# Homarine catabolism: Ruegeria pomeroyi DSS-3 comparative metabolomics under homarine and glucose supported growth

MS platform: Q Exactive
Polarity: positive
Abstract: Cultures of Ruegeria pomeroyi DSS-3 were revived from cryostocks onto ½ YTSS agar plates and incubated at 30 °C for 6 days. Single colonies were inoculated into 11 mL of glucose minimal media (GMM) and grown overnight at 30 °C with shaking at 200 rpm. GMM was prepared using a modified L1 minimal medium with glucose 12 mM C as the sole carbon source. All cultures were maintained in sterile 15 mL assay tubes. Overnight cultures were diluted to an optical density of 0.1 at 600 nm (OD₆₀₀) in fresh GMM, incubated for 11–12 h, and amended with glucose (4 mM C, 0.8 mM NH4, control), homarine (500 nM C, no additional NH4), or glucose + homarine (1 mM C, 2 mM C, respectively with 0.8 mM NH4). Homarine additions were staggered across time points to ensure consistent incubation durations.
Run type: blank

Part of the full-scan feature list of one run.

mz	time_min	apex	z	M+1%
74.0971	24.60	6.6e5	-	-
125.0380	24.71	3.3e5	-	-
91.0507	24.75	3.5e5	-	-
75.0641	24.75	3.1e5	-	-
87.0559	24.77	9.0e5	-	-
86.0844	24.77	2.5e5	-	-
124.0871	24.83	4.4e5	-	-
157.0285	24.83	4.1e5	-	-
87.0558	24.84	9.2e5	-	-
83.0610	24.84	5.4e5	-	-
161.0501	24.84	2.0e5	-	-
97.9918	24.87	8.9e5	-	-
74.0971	24.87	7.0e5	-	-
100.0248	24.87	3.9e5	-	-
182.0775	24.92	7.1e5	-	-
116.0022	24.93	3.1e5	-	-
124.0413	24.93	2.6e5	-	-
76.0400	24.97	1.7e6	-	-
100.0873	24.97	1.6e6	-	-
